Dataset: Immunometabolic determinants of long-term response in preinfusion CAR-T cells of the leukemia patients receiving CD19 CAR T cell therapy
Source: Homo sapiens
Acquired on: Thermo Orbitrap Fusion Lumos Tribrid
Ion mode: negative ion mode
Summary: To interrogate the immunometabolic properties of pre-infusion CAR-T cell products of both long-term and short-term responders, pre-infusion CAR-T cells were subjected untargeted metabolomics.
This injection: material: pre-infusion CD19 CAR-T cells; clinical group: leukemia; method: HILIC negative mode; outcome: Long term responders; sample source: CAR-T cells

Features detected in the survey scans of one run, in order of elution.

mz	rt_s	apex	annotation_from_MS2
121.029	201	2.9e5
122.976	204	3.0e5	C2H3O4S-
202.064	206	3.8e5
115.040	208	3.3e5
160.936	211	3.6e5
155.002	216	8.6e5
202.090	217	4.8e5
75.009	218	3.7e5
164.043	221	1.1e6
112.986	223	7.0e6
158.939	227	1.5e6
119.017	227	7.2e5
137.941	227	6.7e5
115.040	228	3.2e5
122.084	230	4.5e5
155.002	234	8.8e5
115.040	235	2.9e5
202.090	236	3.6e5
115.040	239	3.1e5
135.031	239	3.0e5	C5H3N4O-
75.009	240	3.4e5
119.035	243	6.1e5
202.090	243	5.0e5
122.084	244	5.0e5
291.989	245	3.3e5
75.009	246	3.6e5
112.986	247	4.1e6
122.084	247	5.0e5
115.040	250	2.9e5	C5H7O3-
75.009	254	3.7e5
122.084	254	5.8e5
293.176	258	5.8e5	C17H25O4-
87.009	260	3.1e5
134.047	263	1.3e6	Adenine, C5H5N5 [M-H]-
202.090	263	3.6e5
217.003	264	3.8e5
234.976	264	3.1e5
87.009	266	3.6e5
141.017	268	6.6e5
122.084	277	6.0e5
243.062	277	5.3e5
306.058	278	5.0e5	C9H12N3O9-
135.031	280	2.6e6	C5H3N4O-
112.986	286	2.0e6
135.945	286	3.7e5
207.085	288	1.9e6
135.945	288	3.8e5
98.025	288	3.5e5
245.093	295	4.6e5	N-Acetyltryptophan, C13H14N2O3 [M-H]-
112.999	299	3.0e5
172.958	303	6.4e5
232.925	305	6.1e5
256.961	305	3.4e5
170.833	308	6.9e5
168.836	308	4.4e5
245.093	308	6.1e5	C13H13N2O3-
255.822	309	1.8e6
257.819	309	1.7e6
259.816	309	5.5e5
263.950	309	5.1e5
197.808	309	1.2e6
195.811	309	1.1e6
92.928	309	5.3e5
94.925	309	3.9e5
164.839	309	3.5e5
162.842	309	3.2e5
153.869	309	3.1e5
160.842	311	8.5e5
117.019	323	8.0e5
89.024	325	9.6e5
162.839	326	7.5e5
303.050	328	4.2e5
119.035	328	3.9e5
267.073	329	2.7e6
70.946	331	3.0e5
75.009	334	1.0e6
116.035	334	3.3e5
151.071	335	1.2e6
129.019	335	2.9e5
88.004	336	1.4e6
121.045	336	1.2e6
128.035	336	8.4e5	C5H6NO3-
102.020	336	3.9e5	C3H4NO3-
112.999	337	8.4e5
206.101	337	6.8e5
134.895	340	4.0e6
89.024	340	1.4e6
136.892	340	1.4e6
197.808	340	8.4e5
195.811	340	6.9e5
135.895	340	4.7e5
345.059	341	4.4e5
153.869	341	4.1e5
92.928	342	1.3e6
94.925	342	9.4e5
89.024	342	2.1e6
194.906	342	4.1e5
115.004	342	3.0e5
257.819	343	9.2e5
116.929	343	9.2e5
